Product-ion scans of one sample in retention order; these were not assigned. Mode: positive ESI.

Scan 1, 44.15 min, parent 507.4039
465.7628; I=999 / 420.4512; I=870 / 471.3019; I=791 / 148.9138; I=683 / 313.3337; I=577 / 364.1316; I=446 / 269.2230; I=442 / 432.8522; I=259 / 392.4745; I=138

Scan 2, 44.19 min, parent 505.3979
460.2589; I=999 / 487.3243; I=638 / 343.3928; I=350 / 448.5103; I=274 / 445.4574; I=238 / 428.4971; I=173 / 294.2649; I=165 / 412.0247; I=148 / 477.5207; I=114 / 488.5871; I=100 / 257.1680; I=67 / 431.3790; I=61 / 463.6687; I=51 / 421.1699; I=50

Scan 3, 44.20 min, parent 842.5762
625.5175; I=999 / 824.6804; I=712 / 624.4283; I=433 / 657.6440; I=313 / 806.6160; I=285 / 622.4142; I=213 / 314.3109; I=209 / 184.0700; I=192 / 313.2767; I=131 / 656.7906; I=130 / 556.2616; I=120 / 783.5430; I=116 / 287.2556; I=104 / 537.3571; I=104 / 744.6737; I=103 / 787.3679; I=89 / 701.7964; I=86 / 560.4694; I=79

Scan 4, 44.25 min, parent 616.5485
553.5405; I=999 / 571.4849; I=553 / 264.3029; I=59 / 575.2787; I=40

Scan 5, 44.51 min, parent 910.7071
650.5940; I=999 / 725.6268; I=894 / 649.4529; I=535 / 283.0178; I=213 / 284.9775; I=179 / 893.8734; I=161 / 648.4740; I=140 / 851.5388; I=134 / 892.8217; I=120 / 626.5118; I=108 / 730.9386; I=104 / 283.9376; I=93 / 294.3556; I=85 / 812.9497; I=76 / 739.1021; I=72 / 850.7366; I=69 / 852.4602; I=65 / 531.5156; I=63

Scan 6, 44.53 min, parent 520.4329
502.4333; I=999 / 503.4257; I=739 / 431.4570; I=454 / 460.2724; I=440 / 501.8055; I=417 / 184.0211; I=273 / 475.4435; I=260 / 504.2896; I=243 / 484.8419; I=240 / 406.2404; I=224 / 164.1504; I=201 / 231.2254; I=191 / 462.2113; I=173 / 390.2205; I=132 / 282.2622; I=98 / 154.9803; I=97 / 453.0727; I=96 / 461.1727; I=83

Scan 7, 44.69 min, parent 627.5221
340.2527; I=999 / 341.1982; I=750 / 339.2365; I=454 / 627.5262; I=133 / 270.1557; I=73 / 269.2318; I=54 / 271.2585; I=42 / 394.2733; I=42 / 204.1696; I=42

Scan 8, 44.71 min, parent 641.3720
194.9673; I=999 / 578.5186; I=999 / 623.5717; I=802 / 341.2271; I=750 / 583.6157; I=700 / 554.1559; I=476 / 355.2497; I=428 / 283.2613; I=399 / 409.1200; I=319 / 381.2675; I=289 / 236.1568; I=286 / 367.3746; I=250 / 469.5186; I=237 / 365.1070; I=228 / 201.2504; I=226 / 389.3141; I=210 / 140.9338; I=208 / 395.4625; I=192

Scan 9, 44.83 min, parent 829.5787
184.0727; I=999 / 219.1734; I=571 / 185.0760; I=111 / 742.4398; I=43

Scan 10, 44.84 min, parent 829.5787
771.6326; I=999 / 661.6538; I=547 / 811.9768; I=518 / 770.6534; I=436 / 744.6139; I=420 / 802.3875; I=381 / 684.6324; I=367 / 742.6479; I=364 / 552.3344; I=351 / 786.6334; I=341 / 688.8942; I=333 / 767.7292; I=320 / 731.6582; I=306 / 642.5101; I=303 / 611.5548; I=233 / 530.9431; I=199 / 489.2864; I=192 / 689.6450; I=184

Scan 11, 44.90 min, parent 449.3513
290.1370; I=999 / 291.0883; I=817 / 141.1008; I=708 / 142.0770; I=656 / 289.1790; I=323 / 309.1611; I=250 / 308.2340; I=247 / 143.0992; I=151 / 99.1258; I=125 / 431.4634; I=99 / 100.1314; I=62 / 307.2845; I=57 / 149.1389; I=57

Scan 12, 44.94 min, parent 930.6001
286.9462; I=999 / 625.5247; I=773 / 288.0732; I=162 / 843.5123; I=69 / 648.2720; I=62 / 647.2731; I=53 / 666.6042; I=53 / 912.6881; I=52 / 842.5151; I=40

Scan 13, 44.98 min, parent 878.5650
791.4276; I=999 / 183.9889; I=907 / 395.8459; I=373 / 792.0345; I=317 / 550.2036; I=237 / 541.4883; I=198 / 343.0915; I=177 / 438.4126; I=114 / 474.4012; I=70 / 162.8566; I=61 / 610.2233; I=56 / 694.2543; I=53 / 620.5530; I=45

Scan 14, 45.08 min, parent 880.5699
184.0067; I=999 / 184.9684; I=250 / 695.4928; I=129 / 186.0331; I=55

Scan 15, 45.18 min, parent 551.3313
439.2025; I=999 / 383.1398; I=301 / 495.2646; I=158

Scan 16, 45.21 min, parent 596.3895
439.2027; I=999 / 495.2649; I=617 / 551.3281; I=129 / 383.1401; I=96

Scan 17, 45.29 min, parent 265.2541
247.2244; I=999 / 177.1333; I=152 / 165.1238; I=68 / 179.0518; I=67 / 123.1190; I=59 / 236.9481; I=48 / 167.1436; I=44

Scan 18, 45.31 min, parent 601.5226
601.5138; I=999 / 319.2574; I=419 / 265.2460; I=341 / 263.1537; I=273 / 527.4354; I=160 / 321.2982; I=87 / 247.2020; I=75 / 175.1250; I=67 / 245.2446; I=60 / 163.1392; I=60 / 149.1633; I=58 / 135.0632; I=57 / 339.3575; I=51 / 545.4861; I=50 / 161.1239; I=47 / 583.5014; I=45 / 177.1173; I=41 / 249.2404; I=40

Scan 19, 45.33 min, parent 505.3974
460.4236; I=999 / 488.3137; I=233 / 240.1706; I=206 / 363.2767; I=162 / 459.5520; I=149 / 471.1968; I=149 / 137.1783; I=146 / 253.0403; I=127 / 372.2917; I=125 / 191.1756; I=121 / 310.1256; I=114 / 411.2194; I=108 / 269.0730; I=107 / 445.0735; I=93 / 351.7569; I=81 / 293.2347; I=77 / 447.3108; I=74 / 463.3463; I=72

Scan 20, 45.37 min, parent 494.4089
449.3195; I=999 / 448.3125; I=190 / 439.3034; I=163 / 476.2341; I=44

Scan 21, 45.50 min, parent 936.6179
918.4125; I=999 / 876.9902; I=539 / 849.4960; I=417 / 919.4926; I=328 / 877.8127; I=297 / 625.5591; I=290 / 411.3247; I=282 / 655.4855; I=282 / 878.5836; I=276 / 601.6591; I=273 / 614.1556; I=204 / 719.4042; I=203 / 839.6106; I=190 / 552.3415; I=187 / 816.4723; I=175 / 653.5818; I=173 / 698.6683; I=171 / 310.0960; I=167

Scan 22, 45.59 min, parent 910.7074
725.5892; I=999 / 727.4220; I=300 / 650.5483; I=282 / 648.6053; I=219 / 851.4904; I=158 / 649.5631; I=127 / 283.0269; I=85 / 892.5735; I=57 / 623.6703; I=52 / 628.5454; I=43

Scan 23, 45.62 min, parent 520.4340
502.5076; I=999 / 447.2353; I=550 / 461.6794; I=334 / 484.3585; I=309 / 504.2921; I=306 / 501.3322; I=264 / 503.2251; I=234 / 445.7819; I=217 / 251.1891; I=210 / 434.9840; I=200 / 414.3831; I=197 / 119.9779; I=186 / 350.2935; I=174 / 259.2479; I=161 / 427.6541; I=134 / 168.0789; I=128 / 253.1864; I=122 / 355.2970; I=117

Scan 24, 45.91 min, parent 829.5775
184.0726; I=999 / 219.1737; I=816 / 742.4448; I=679 / 178.9709; I=555 / 673.5142; I=291 / 688.4983; I=265 / 646.4777; I=263 / 651.5310; I=217 / 146.9812; I=153 / 185.0761; I=111 / 624.5031; I=110 / 645.4716; I=105 / 670.4820; I=102 / 201.9644; I=63 / 728.5292; I=61 / 501.3899; I=59 / 601.0001; I=57 / 147.9492; I=56

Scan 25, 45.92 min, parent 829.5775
742.4968; I=999 / 673.6292; I=613 / 770.5330; I=612 / 811.5397; I=237 / 786.5837; I=175 / 741.6210; I=136 / 769.5637; I=122 / 731.6648; I=119 / 645.5898; I=85 / 688.4869; I=80 / 574.3868; I=76 / 771.2505; I=76 / 373.2705; I=71 / 646.5055; I=65 / 324.9586; I=61 / 561.3982; I=60 / 651.6245; I=59 / 578.4319; I=54

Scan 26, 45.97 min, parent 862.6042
677.6674; I=999 / 777.5564; I=738 / 803.3265; I=634 / 775.5494; I=500 / 844.6379; I=495 / 764.5386; I=294 / 679.4650; I=216 / 655.7833; I=199 / 675.6138; I=148 / 606.2518; I=110 / 845.6322; I=110 / 520.6752; I=86 / 491.4130; I=66 / 207.9122; I=66 / 799.7239; I=61 / 771.6016; I=55 / 676.7216; I=51 / 718.1265; I=41

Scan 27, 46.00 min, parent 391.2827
374.0574; I=999 / 251.1396; I=561 / 279.2497; I=419 / 149.0921; I=385 / 231.0642; I=372 / 167.1425; I=338 / 347.3777; I=271 / 266.2795; I=256 / 214.1288; I=196 / 375.1427; I=184 / 294.3485; I=182 / 271.2129; I=137 / 237.2248; I=125 / 295.2267; I=53

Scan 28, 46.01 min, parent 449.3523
149.0229; I=999 / 150.0261; I=687 / 151.0275; I=190 / 185.1648; I=110 / 226.1844; I=69 / 443.8576; I=68 / 226.8149; I=66 / 138.9485; I=66 / 404.4447; I=65 / 415.4927; I=59 / 321.9324; I=55 / 433.0924; I=54 / 349.8727; I=54

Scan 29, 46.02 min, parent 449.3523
291.1344; I=999 / 290.1338; I=832 / 141.0613; I=495 / 431.4546; I=398 / 142.0991; I=308 / 289.1515; I=295 / 309.1740; I=161 / 143.0977; I=140 / 308.1879; I=129 / 313.3749; I=95 / 393.2929; I=65 / 149.0234; I=52 / 432.4591; I=43 / 307.2817; I=43

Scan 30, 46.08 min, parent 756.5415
184.0293; I=999 / 185.0036; I=164 / 697.5458; I=111 / 186.0158; I=103 / 698.5620; I=91 / 573.5193; I=61 / 658.7747; I=51 / 187.0152; I=43 / 616.5767; I=41

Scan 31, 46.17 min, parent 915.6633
469.2922; I=999 / 915.6727; I=266 / 282.9638; I=130 / 655.6006; I=127 / 828.9996; I=90 / 897.6073; I=78 / 531.3254; I=73 / 649.3092; I=70 / 633.4884; I=49 / 731.4669; I=46 / 673.6171; I=42

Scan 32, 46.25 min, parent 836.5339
651.5560; I=999 / 738.6141; I=110 / 749.4669; I=106 / 650.6373; I=93 / 653.4336; I=56 / 818.6467; I=51 / 649.6515; I=47 / 777.3134; I=43

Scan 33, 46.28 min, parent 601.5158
601.5116; I=999 / 345.2767; I=735 / 289.2258; I=166 / 313.2368; I=164 / 239.1868; I=153 / 271.2534; I=135 / 265.2358; I=89 / 319.3009; I=81 / 527.4252; I=81 / 545.4717; I=61 / 327.2863; I=61 / 189.1094; I=60 / 161.0739; I=60 / 221.1832; I=55 / 201.1486; I=54 / 509.5606; I=53 / 163.1775; I=52 / 361.2630; I=51

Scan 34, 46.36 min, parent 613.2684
596.1589; I=999 / 239.1687; I=372 / 339.9714; I=194

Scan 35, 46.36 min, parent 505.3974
460.4037; I=999 / 488.4488; I=638 / 487.5882; I=533 / 459.4350; I=161 / 445.3873; I=145 / 473.4003; I=118 / 241.1920; I=117 / 322.8267; I=70 / 334.3055; I=60 / 370.0893; I=56 / 281.1270; I=53 / 477.5423; I=52

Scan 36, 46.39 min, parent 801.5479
219.1307; I=999 / 742.5762; I=955 / 783.6261; I=774 / 738.4839; I=562 / 756.8563; I=541 / 659.5266; I=366 / 703.4694; I=329 / 575.6019; I=282 / 744.8749; I=242 / 517.6538; I=222 / 773.8988; I=221 / 203.2372; I=220 / 636.4574; I=201 / 672.6042; I=198 / 784.6276; I=189 / 643.5341; I=174 / 444.7080; I=153 / 545.4055; I=151

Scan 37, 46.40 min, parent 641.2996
341.2637; I=999 / 339.2991; I=507 / 543.6400; I=416 / 586.5077; I=382 / 355.2652; I=361 / 283.2519; I=256 / 265.2443; I=229 / 623.2742; I=209 / 575.6232; I=196 / 620.2815; I=192 / 359.2641; I=188 / 141.1621; I=152 / 301.1514; I=118 / 521.5169; I=109 / 589.4789; I=100 / 292.1375; I=90 / 455.8626; I=58

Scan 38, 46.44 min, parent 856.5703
183.9828; I=999 / 671.5240; I=505 / 769.5419; I=289 / 184.9761; I=251 / 649.5986; I=111 / 186.0392; I=86 / 758.5883; I=79 / 207.8992; I=53

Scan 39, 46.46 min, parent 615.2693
598.2113; I=999 / 239.1145; I=245 / 597.5943; I=215 / 341.9437; I=138 / 570.2808; I=100 / 241.1827; I=79 / 240.1721; I=75

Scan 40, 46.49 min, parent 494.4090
439.3416; I=999 / 410.2040; I=251 / 395.2107; I=123 / 435.1642; I=119 / 229.0155; I=103 / 445.3687; I=84 / 436.3602; I=72 / 319.7467; I=68 / 476.1805; I=50 / 441.2903; I=50

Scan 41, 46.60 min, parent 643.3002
598.5974; I=999 / 524.4626; I=929 / 551.7451; I=529 / 549.6070; I=528 / 388.3282; I=519 / 284.0866; I=466 / 187.2252; I=459 / 545.5270; I=404 / 625.7787; I=331 / 285.2154; I=324 / 587.5531; I=299 / 287.3008; I=274 / 397.4303; I=250 / 295.2857; I=226 / 539.7523; I=184 / 617.6330; I=161 / 459.7683; I=152 / 401.2643; I=145

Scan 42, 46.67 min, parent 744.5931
561.5043; I=999 / 184.0730; I=791 / 685.4955; I=368 / 560.4998; I=247 / 146.9810; I=245 / 185.0762; I=174 / 539.0738; I=94 / 603.5297; I=74 / 684.4911; I=52 / 538.0717; I=47

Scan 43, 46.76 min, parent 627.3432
342.3179; I=999 / 341.3097; I=845 / 343.3358; I=480 / 340.3303; I=427 / 339.3148; I=198 / 564.5315; I=80 / 171.1439; I=60 / 314.2697; I=54 / 269.1995; I=53 / 270.1754; I=50 / 425.3634; I=48 / 231.1987; I=47 / 396.4529; I=47 / 211.0673; I=45 / 545.4781; I=45 / 159.0979; I=43 / 582.3698; I=41

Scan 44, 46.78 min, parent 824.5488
788.5195; I=999 / 805.7329; I=782 / 726.9763; I=779 / 668.5836; I=654 / 806.4033; I=626 / 568.2362; I=500 / 708.9214; I=478 / 789.9464; I=411 / 689.0731; I=323 / 206.1632; I=270 / 716.1493; I=198 / 646.8987; I=189 / 613.5417; I=178 / 620.7935; I=173 / 217.8708; I=161 / 427.0885; I=136 / 754.5181; I=135 / 776.9305; I=113

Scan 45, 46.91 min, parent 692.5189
183.9436; I=999 / 675.3047; I=84 / 569.5646; I=59 / 505.4133; I=57 / 674.6141; I=43

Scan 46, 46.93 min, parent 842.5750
824.3820; I=999 / 783.6943; I=898 / 808.2498; I=752 / 744.7306; I=505 / 586.2642; I=467 / 538.2965; I=403 / 719.2849; I=345 / 472.2842; I=322 / 688.7675; I=321 / 659.4420; I=285 / 625.4225; I=274 / 496.3629; I=267 / 505.3339; I=266 / 780.5994; I=250 / 714.5563; I=214 / 603.4374; I=179 / 631.5014; I=178 / 798.5071; I=159

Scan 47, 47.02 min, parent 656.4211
611.3994; I=999

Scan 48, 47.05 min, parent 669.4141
316.2578; I=999 / 371.3691; I=309 / 351.2240; I=298 / 307.1313; I=282 / 641.0319; I=222 / 462.0322; I=213 / 651.3737; I=156 / 477.3987; I=153 / 312.3395; I=151 / 658.5290; I=148 / 611.4631; I=144 / 560.3160; I=133 / 234.9674; I=92 / 547.2554; I=74

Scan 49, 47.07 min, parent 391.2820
373.3654; I=999 / 279.0934; I=422 / 335.1886; I=287 / 177.0912; I=262 / 195.0751; I=213 / 125.0477; I=175 / 372.6645; I=169 / 387.1006; I=156 / 225.0418; I=154 / 207.1636; I=147 / 375.4573; I=138 / 219.0975; I=137 / 135.0485; I=127 / 311.2068; I=121 / 216.0917; I=120 / 149.0410; I=118 / 355.1592; I=108 / 89.0741; I=72

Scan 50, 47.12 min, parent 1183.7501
1165.9504; I=999 / 1167.1515; I=322 / 1174.7725; I=252 / 783.7638; I=220 / 1037.7432; I=214 / 400.4440; I=212 / 1152.2999; I=198 / 752.6136; I=195 / 674.1241; I=178 / 651.4334; I=178 / 561.2690; I=176 / 1124.7729; I=173 / 1123.7422; I=143 / 484.3566; I=142 / 873.3558; I=136 / 1096.5977; I=131 / 1127.6769; I=116 / 789.5457; I=108

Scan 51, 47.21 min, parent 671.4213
612.3764; I=999 / 653.5130; I=518 / 573.4835; I=429 / 311.3007; I=360 / 551.7254; I=310 / 654.4168; I=267 / 613.4291; I=258 / 312.3008; I=215 / 611.4473; I=214 / 385.3210; I=190 / 626.4001; I=154 / 608.5005; I=122 / 361.2742; I=121 / 283.2067; I=115 / 289.0024; I=113 / 577.2312; I=113 / 430.8048; I=101 / 267.7662; I=90

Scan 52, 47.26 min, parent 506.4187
462.4724; I=999 / 489.4542; I=253 / 253.0088; I=80 / 222.9632; I=65 / 225.0020; I=62 / 408.3490; I=52

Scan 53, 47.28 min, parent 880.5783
184.0074; I=999 / 552.2559; I=413 / 793.5404; I=97 / 487.2964; I=91 / 837.4214; I=86 / 695.5518; I=69 / 553.2006; I=50 / 373.2662; I=48 / 530.2209; I=40 / 550.4437; I=40

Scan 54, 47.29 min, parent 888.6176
628.5558; I=999 / 829.2660; I=633 / 705.4280; I=442 / 703.5582; I=401 / 803.6987; I=264 / 870.7145; I=255 / 830.5476; I=253 / 627.4025; I=170 / 801.5081; I=96 / 701.5432; I=73 / 606.4357; I=60 / 665.5870; I=59 / 625.6696; I=48 / 825.7688; I=47 / 517.2478; I=41

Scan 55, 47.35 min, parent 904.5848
845.5776; I=999 / 817.5840; I=847 / 904.5902; I=462 / 721.4893; I=332 / 719.5001; I=308 / 886.2399; I=233 / 886.9752; I=138 / 806.5919; I=122 / 844.6427; I=97 / 684.2708; I=97 / 709.1561; I=92 / 421.3329; I=83 / 287.0160; I=67 / 624.5157; I=66 / 835.4722; I=62 / 847.5426; I=61 / 467.4023; I=58 / 234.2329; I=57

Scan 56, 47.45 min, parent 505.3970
108.0437; I=999 / 451.3125; I=468 / 155.8071; I=462 / 272.9444; I=458 / 326.1830; I=456 / 334.3091; I=456 / 389.6839; I=447 / 148.9512; I=427

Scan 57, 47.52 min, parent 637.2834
581.2656; I=999 / 449.1238; I=362 / 450.1384; I=361 / 327.3424; I=113 / 582.3031; I=76 / 369.2245; I=72 / 370.1723; I=49 / 371.1211; I=46 / 525.2845; I=46 / 393.0919; I=44

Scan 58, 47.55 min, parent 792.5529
792.5463; I=999 / 183.9856; I=560 / 651.6258; I=281 / 694.6818; I=96 / 465.2593; I=75 / 568.4391; I=73 / 763.0150; I=69 / 609.5609; I=67 / 554.2983; I=52 / 749.5293; I=38 / 424.3726; I=35 / 232.7409; I=35 / 311.3335; I=29 / 550.4950; I=25 / 522.4493; I=24

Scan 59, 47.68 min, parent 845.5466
264.2679; I=999 / 265.2712; I=646 / 207.9974; I=340 / 184.0727; I=239 / 461.2604; I=186 / 252.2668; I=125 / 282.2779; I=106 / 283.2815; I=84 / 660.5018; I=79 / 120.9656; I=70 / 638.5256; I=70 / 253.2705; I=62 / 503.4989; I=59 / 521.5089; I=48 / 505.5113; I=43 / 257.2640; I=40

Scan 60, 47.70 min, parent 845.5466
521.5410; I=999 / 503.4849; I=957 / 264.2825; I=620 / 502.4583; I=351 / 265.1978; I=290 / 520.6166; I=264 / 505.5240; I=239 / 253.1994; I=126 / 683.7885; I=100 / 585.6344; I=68 / 646.4882; I=63 / 504.4502; I=60 / 682.7677; I=53 / 827.6050; I=44 / 678.5247; I=40

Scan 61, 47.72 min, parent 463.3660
445.4478; I=999 / 351.1655; I=519 / 446.3704; I=469 / 305.2801; I=458 / 391.3669; I=441 / 290.1993; I=369 / 291.2692; I=312 / 304.1850; I=254 / 435.7015; I=248 / 303.2708; I=211 / 333.1599; I=195 / 322.3362; I=187 / 338.2112; I=178 / 295.1003; I=163 / 141.1122; I=150 / 157.1161; I=150 / 155.1484; I=146 / 277.1220; I=140

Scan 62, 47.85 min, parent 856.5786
286.9520; I=999 / 183.9432; I=727 / 769.5236; I=506 / 671.7361; I=466 / 287.9856; I=207 / 649.4918; I=180 / 797.7837; I=168 / 568.3472; I=132 / 807.2052; I=129 / 839.0225; I=124 / 758.6183; I=114 / 717.4645; I=114 / 551.7968; I=102 / 796.4248; I=94 / 813.6156; I=94 / 599.4443; I=91 / 777.2748; I=85 / 305.0479; I=85

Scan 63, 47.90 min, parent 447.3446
289.0708; I=999 / 141.1288; I=525 / 430.3051; I=139 / 99.1174; I=112 / 85.0815; I=104 / 307.1994; I=99 / 364.2587; I=81 / 149.0292; I=59

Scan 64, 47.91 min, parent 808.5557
184.0728; I=999 / 207.9975; I=267 / 185.0766; I=113 / 601.5180; I=60 / 120.9657; I=51 / 186.0771; I=48

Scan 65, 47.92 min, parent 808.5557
808.5598; I=999 / 482.4265; I=153 / 623.6411; I=134 / 184.0125; I=125 / 553.4172; I=117 / 184.9505; I=109 / 721.2422; I=84 / 585.3541; I=84 / 790.5671; I=66 / 765.4250; I=58 / 411.2629; I=44 / 775.0814; I=38 / 791.3993; I=37 / 483.6911; I=34 / 499.4330; I=32 / 713.7125; I=31 / 628.5499; I=28 / 636.6191; I=27

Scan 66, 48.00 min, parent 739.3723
722.3816; I=999 / 598.4954; I=443 / 721.7532; I=204 / 365.2256; I=109 / 597.7339; I=57 / 681.5731; I=50

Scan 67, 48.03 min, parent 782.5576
184.0492; I=999 / 641.6385; I=240 / 751.6383; I=194 / 642.7674; I=131 / 603.4261; I=128 / 444.0811; I=103 / 723.3875; I=102 / 554.4302; I=95 / 356.4404; I=94 / 152.0816; I=93 / 400.3208; I=85 / 536.6218; I=85 / 739.9448; I=80 / 620.6727; I=78 / 472.3416; I=78 / 587.6127; I=73 / 599.9106; I=71 / 601.1034; I=47

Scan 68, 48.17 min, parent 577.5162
577.5093; I=999 / 265.1925; I=340 / 239.1285; I=193 / 321.2394; I=160 / 247.1627; I=75 / 503.4724; I=72 / 559.6317; I=27 / 135.1288; I=24 / 151.1139; I=23 / 165.1593; I=22 / 163.1446; I=20 / 149.0582; I=19 / 221.2533; I=19 / 123.0809; I=17 / 137.1297; I=17 / 521.5662; I=17 / 121.0538; I=16 / 303.2596; I=14

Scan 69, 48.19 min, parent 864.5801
784.4896; I=999 / 681.4420; I=334 / 184.0919; I=277 / 258.0830; I=260 / 679.7191; I=212 / 607.5539; I=187 / 763.6460; I=138 / 385.4409; I=113 / 847.0164; I=111 / 804.6212; I=109 / 184.9805; I=98 / 486.2074; I=92 / 845.8708; I=85 / 796.5090; I=82 / 806.5242; I=82 / 561.5223; I=78 / 480.2661; I=74 / 528.5005; I=68

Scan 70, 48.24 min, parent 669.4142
341.3997; I=999 / 652.3495; I=788 / 624.5923; I=637 / 564.5327; I=618 / 485.5485; I=382 / 469.4193; I=369 / 368.2925; I=360 / 606.5494; I=353 / 364.0122; I=342 / 154.9808; I=326 / 651.4742; I=294 / 634.2423; I=264 / 353.2427; I=263 / 558.8914; I=227 / 279.2853; I=215 / 283.1441; I=214 / 413.1260; I=186 / 417.4166; I=161

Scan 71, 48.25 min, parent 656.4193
499.2379; I=999 / 555.3010; I=699 / 611.3633; I=166 / 443.1756; I=46

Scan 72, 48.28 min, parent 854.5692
183.9635; I=999 / 795.5431; I=735 / 767.4323; I=615 / 836.7255; I=276 / 794.6737; I=169 / 669.6089; I=140 / 734.8336; I=117 / 837.6561; I=117 / 671.5359; I=91 / 768.5355; I=55 / 773.6400; I=53 / 584.3859; I=50 / 774.7466; I=47 / 756.5371; I=47 / 772.3232; I=45

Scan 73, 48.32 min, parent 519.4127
501.3925; I=999 / 280.9751; I=578 / 397.4382; I=427 / 436.1678; I=393 / 483.3575; I=368 / 504.1223; I=359 / 475.2766; I=358 / 385.3245; I=313 / 165.0177; I=229 / 324.1489; I=209 / 471.9196; I=157 / 313.2457; I=130 / 296.7405; I=128 / 445.3324; I=123 / 461.4660; I=117 / 274.7403; I=114 / 125.1589; I=113 / 334.1992; I=110

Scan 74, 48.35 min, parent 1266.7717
1249.8711; I=999 / 768.5175; I=446 / 1251.2408; I=426 / 760.4113; I=388 / 685.7876; I=348 / 599.4880; I=347 / 844.1038; I=340 / 984.8356; I=296 / 811.4644; I=290 / 782.1744; I=287 / 847.1366; I=281 / 566.3790; I=277 / 1235.9493; I=260 / 1241.3705; I=238 / 640.3926; I=236 / 522.0483; I=212 / 1224.5756; I=207 / 952.7722; I=200

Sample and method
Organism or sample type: Mus musculus
Acquired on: LTQ Orbitrap Velos
Study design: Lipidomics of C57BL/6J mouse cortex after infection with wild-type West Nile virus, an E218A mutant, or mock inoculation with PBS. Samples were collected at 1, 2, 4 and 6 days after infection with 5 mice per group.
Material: brain cortex
Treatment: wild-type West Nile virus
Extract: MPLEx chloroform/methanol, lipid phase
Time: 6 days
Strain: C57BL/6J
Method: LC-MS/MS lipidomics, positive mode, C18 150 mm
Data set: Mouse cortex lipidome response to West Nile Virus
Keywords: omics, lipidomics, WNV
